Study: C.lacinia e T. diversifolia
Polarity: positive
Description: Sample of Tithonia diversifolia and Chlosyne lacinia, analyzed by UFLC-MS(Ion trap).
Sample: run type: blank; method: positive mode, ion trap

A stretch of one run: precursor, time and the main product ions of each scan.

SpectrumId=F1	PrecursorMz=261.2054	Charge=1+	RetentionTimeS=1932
# M/Z	height
133.148	12
171.148	6
175.148	7
176.180	11
189.211	8
201.134	12
203.141	21
215.180	63
218.966	5
225.254	8
242.149	6
243.147	100
244.209	14

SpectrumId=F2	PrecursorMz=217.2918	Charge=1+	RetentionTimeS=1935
# M/Z	height
81.022	50
172.053	31
175.053	66
175.991	90
176.992	76
187.117	100

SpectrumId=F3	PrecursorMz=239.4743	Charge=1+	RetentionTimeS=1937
# M/Z	height
89.221	53
133.199	100
151.162	8
177.159	31
195.252	27

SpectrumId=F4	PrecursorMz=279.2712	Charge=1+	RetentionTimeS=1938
# M/Z	height
149.123	17
173.117	7
205.105	16
215.211	4
219.140	100
251.180	7

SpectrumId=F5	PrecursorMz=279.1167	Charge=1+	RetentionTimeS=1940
# M/Z	height
116.055	5
149.077	31
201.162	4
205.155	25
219.126	100
250.086	5

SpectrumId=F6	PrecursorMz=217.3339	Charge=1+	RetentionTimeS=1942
# M/Z	height
156.086	25
172.116	17
176.022	19
201.148	100

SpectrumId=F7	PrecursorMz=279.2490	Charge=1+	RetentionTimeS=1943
# M/Z	height
149.092	36
201.084	14
205.049	7
205.240	7
219.126	100
223.237	13

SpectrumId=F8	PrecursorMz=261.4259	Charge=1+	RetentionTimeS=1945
# M/Z	height
173.194	14
179.180	5
189.179	14
197.242	13
199.130	5
201.100	17
203.136	10
215.130	91
216.179	11
219.992	9
225.116	24
225.264	4
232.992	7
243.138	100

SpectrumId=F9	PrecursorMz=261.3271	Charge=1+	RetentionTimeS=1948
# M/Z	height
111.023	14
157.180	9
163.148	8
165.116	4
187.148	17
193.054	6
197.054	8
201.206	21
202.242	5
215.203	72
243.172	100

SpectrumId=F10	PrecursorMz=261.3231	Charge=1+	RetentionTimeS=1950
# M/Z	height
124.023	5
145.147	5
183.211	8
197.145	10
201.086	7
203.076	7
215.138	52
242.242	11
243.168	100

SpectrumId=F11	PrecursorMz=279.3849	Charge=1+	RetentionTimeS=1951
# M/Z	height
149.116	30
201.144	5
203.211	4
205.106	23
219.167	100
231.211	8
261.103	6

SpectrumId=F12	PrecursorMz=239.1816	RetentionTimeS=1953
# M/Z	height
151.124	88
172.086	62
179.148	36
195.207	74
208.179	100

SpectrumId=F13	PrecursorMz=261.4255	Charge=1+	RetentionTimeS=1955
# M/Z	height
171.179	8
173.095	15
185.117	11
198.998	9
199.239	13
201.106	44
203.126	21
210.054	12
215.167	98
217.242	9
219.179	6
225.114	19
233.167	15
243.195	100

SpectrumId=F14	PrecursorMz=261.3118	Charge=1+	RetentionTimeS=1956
# M/Z	height
125.086	7
159.148	12
173.138	8
179.117	9
189.117	18
197.204	9
201.155	57
203.242	29
215.131	61
218.273	9
219.211	16
225.242	16
233.117	7
243.182	100

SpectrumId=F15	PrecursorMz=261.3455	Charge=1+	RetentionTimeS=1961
# M/Z	height
133.148	16
159.086	10
173.089	11
183.148	11
187.233	11
197.086	9
199.208	19
201.136	41
203.139	23
215.192	51
217.148	7
219.117	15
225.159	20
243.135	100

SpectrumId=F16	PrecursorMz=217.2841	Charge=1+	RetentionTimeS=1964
# M/Z	height
158.929	100

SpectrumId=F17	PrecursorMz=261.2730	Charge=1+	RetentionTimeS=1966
# M/Z	height
173.205	6
176.023	6
183.148	15
183.930	7
189.086	7
199.119	20
201.181	33
203.117	5
215.159	100
219.992	15
225.210	6
233.202	32
243.169	82
243.302	10

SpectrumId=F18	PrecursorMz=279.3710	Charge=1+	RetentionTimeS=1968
# M/Z	height
149.144	41
167.148	5
193.929	4
201.195	22
205.094	7
219.123	100
220.007	6
221.036	7
242.961	4
250.964	9

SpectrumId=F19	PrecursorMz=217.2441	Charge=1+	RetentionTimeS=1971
# M/Z	height
74.354	80
81.148	43
131.396	40
132.179	100
148.992	94
157.304	41
175.947	89

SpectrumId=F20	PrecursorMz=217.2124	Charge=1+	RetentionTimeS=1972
# M/Z	height
140.023	12
146.023	20
171.990	5
175.105	100
176.116	15
187.193	40
188.178	6

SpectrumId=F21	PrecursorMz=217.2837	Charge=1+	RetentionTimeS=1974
# M/Z	height
174.897	14
177.179	100
199.114	11

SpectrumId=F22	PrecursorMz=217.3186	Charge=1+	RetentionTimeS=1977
# M/Z	height
81.196	100
158.304	16
176.085	28
188.241	14

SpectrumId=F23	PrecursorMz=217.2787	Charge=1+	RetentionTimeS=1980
# M/Z	height
81.055	20
176.040	100
177.117	37

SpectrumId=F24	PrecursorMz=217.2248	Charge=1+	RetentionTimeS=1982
# M/Z	height
81.084	16
107.272	5
174.975	100

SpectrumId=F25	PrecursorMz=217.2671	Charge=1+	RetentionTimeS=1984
# M/Z	height
91.116	10
129.990	51
149.023	22
175.078	100
175.899	27
188.211	7

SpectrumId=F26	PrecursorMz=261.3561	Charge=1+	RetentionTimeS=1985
# M/Z	height
161.149	12
163.179	8
173.207	40
176.023	8
185.086	24
199.180	14
201.234	11
203.084	7
215.215	48
220.116	4
233.117	4
243.137	100
243.305	8

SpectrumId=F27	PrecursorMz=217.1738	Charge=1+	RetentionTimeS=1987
# M/Z	height
175.021	100
175.195	22
175.909	17
186.179	52
188.211	36
198.836	19
200.148	34

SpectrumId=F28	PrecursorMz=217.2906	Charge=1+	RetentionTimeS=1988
# M/Z	height
149.054	58
172.992	46
175.023	50
175.961	100
177.053	30
181.208	14

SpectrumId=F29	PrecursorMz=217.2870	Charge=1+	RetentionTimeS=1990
# M/Z	height
107.210	71
170.086	100
171.209	51
189.117	80

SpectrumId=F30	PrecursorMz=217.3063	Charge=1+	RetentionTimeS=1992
# M/Z	height
174.992	76
201.117	100

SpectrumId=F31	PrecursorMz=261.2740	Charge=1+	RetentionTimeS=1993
# M/Z	height
165.025	21
173.224	20
187.054	12
199.117	19
203.148	13
215.083	44
219.179	6
219.991	5
225.153	16
243.206	100

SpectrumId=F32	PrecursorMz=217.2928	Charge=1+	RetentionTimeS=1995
# M/Z	height
81.086	52
171.992	25
174.148	100
176.019	11

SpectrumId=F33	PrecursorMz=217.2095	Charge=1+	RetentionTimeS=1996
# M/Z	height
157.023	100
174.064	38
196.992	81
210.773	92

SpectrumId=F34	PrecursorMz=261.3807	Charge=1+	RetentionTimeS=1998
# M/Z	height
173.097	5
197.228	21
201.190	43
203.147	24
215.196	83
233.240	13
243.156	100

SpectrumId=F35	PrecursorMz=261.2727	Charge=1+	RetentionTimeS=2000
# M/Z	height
187.054	5
197.177	19
199.158	21
201.227	31
203.105	39
215.223	100
219.193	17
243.212	90

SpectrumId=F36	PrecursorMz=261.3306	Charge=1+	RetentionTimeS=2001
# M/Z	height
173.117	4
197.184	14
199.163	7
201.192	40
203.055	12
215.140	32
225.126	15
233.117	5
243.139	100

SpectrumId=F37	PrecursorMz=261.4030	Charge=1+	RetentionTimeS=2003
# M/Z	height
133.117	7
171.148	19
173.111	16
183.200	13
185.211	10
193.898	16
199.036	7
199.249	7
201.165	8
203.180	12
215.157	61
219.086	11
225.116	9
243.223	100

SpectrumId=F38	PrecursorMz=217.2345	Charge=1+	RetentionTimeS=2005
# M/Z	height
81.151	40
156.240	25
157.148	88
176.023	54
180.273	100

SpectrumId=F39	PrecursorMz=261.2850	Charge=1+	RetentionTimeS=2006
# M/Z	height
107.929	8
201.111	12
215.224	56
217.179	9
225.158	20
243.178	100

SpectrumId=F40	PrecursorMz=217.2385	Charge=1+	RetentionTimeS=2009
# M/Z	height
91.148	100
176.867	9
200.117	93

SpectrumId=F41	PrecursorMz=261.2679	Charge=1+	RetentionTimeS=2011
# M/Z	height
145.179	9
175.117	13
197.148	9
215.180	53
225.135	10
243.200	100

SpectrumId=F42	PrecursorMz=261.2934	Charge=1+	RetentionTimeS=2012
# M/Z	height
164.992	10
173.106	8
183.149	13
187.168	14
197.117	6
199.211	5
201.206	21
215.193	69
218.963	18
231.148	8
243.123	100
243.289	25

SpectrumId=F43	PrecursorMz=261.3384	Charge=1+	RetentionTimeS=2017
# M/Z	height
173.215	10
185.211	13
189.179	4
191.148	8
196.992	7
197.215	14
203.023	6
215.151	52
225.129	13
243.188	100

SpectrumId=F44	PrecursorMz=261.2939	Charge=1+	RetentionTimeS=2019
# M/Z	height
173.222	13
176.054	14
187.179	16
197.085	10
201.227	18
205.211	13
215.176	81
219.130	55
225.179	16
226.178	5
243.178	100

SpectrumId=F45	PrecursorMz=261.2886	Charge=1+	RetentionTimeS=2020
# M/Z	height
175.074	8
199.148	8
201.197	8
215.204	52
217.086	12
243.217	100

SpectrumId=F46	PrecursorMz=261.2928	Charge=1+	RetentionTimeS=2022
# M/Z	height
173.103	26
188.210	10
194.086	10
201.074	4
205.148	17
215.155	100
218.930	35
225.154	22
243.166	93
245.305	15

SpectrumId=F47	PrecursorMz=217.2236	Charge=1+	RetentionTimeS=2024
# M/Z	height
175.023	84
194.838	100

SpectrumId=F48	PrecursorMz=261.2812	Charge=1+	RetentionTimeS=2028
# M/Z	height
173.151	8
187.117	16
192.960	15
201.117	13
203.179	17
215.119	100
217.116	9
231.168	19
242.273	24
243.157	91

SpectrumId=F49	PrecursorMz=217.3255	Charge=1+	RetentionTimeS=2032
# M/Z	height
168.084	18
175.929	100
176.200	20

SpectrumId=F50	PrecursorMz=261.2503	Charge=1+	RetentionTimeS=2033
# M/Z	height
157.147	5
161.210	14
173.086	12
190.084	6
197.148	13
199.121	26
203.107	12
204.242	6
215.207	70
219.117	13
233.134	15
243.155	100

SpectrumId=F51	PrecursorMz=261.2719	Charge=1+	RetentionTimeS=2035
# M/Z	height
133.148	4
155.054	6
157.117	9
197.148	6
199.242	11
201.067	26
203.098	12
215.201	80
225.252	12
243.167	100

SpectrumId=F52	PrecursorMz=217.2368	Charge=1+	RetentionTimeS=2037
# M/Z	height
170.960	18
175.015	100
175.930	27
194.148	47

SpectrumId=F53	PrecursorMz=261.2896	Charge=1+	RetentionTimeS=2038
# M/Z	height
81.086	5
131.148	7
167.023	16
169.054	13
187.179	5
197.178	5
215.157	100
219.992	12
225.117	9
243.151	73

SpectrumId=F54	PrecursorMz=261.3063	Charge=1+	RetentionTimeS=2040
# M/Z	height
175.086	10
202.992	13
204.117	10
215.167	43
243.152	100

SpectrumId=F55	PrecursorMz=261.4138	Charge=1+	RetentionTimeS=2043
# M/Z	height
173.180	12
189.015	13
189.172	5
199.242	27
200.086	8
201.238	12
203.179	10
215.212	48
217.117	5
225.179	10
243.217	100
244.273	12

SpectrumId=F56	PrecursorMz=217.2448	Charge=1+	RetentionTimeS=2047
# M/Z	height
134.898	40
174.996	85
176.086	100
196.054	64

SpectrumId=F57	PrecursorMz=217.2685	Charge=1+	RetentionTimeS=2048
# M/Z	height
81.168	24
112.086	30
175.012	100
203.647	27

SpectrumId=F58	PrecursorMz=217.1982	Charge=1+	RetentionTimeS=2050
# M/Z	height
80.992	90
147.179	75
170.210	30
175.092	100
193.055	32
198.148	49

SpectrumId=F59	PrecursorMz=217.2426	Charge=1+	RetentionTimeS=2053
# M/Z	height
158.989	10
160.211	30
171.023	100
193.085	19
198.210	31

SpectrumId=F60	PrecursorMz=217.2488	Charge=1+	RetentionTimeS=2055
# M/Z	height
170.148	76
177.117	55
188.269	100
199.148	100
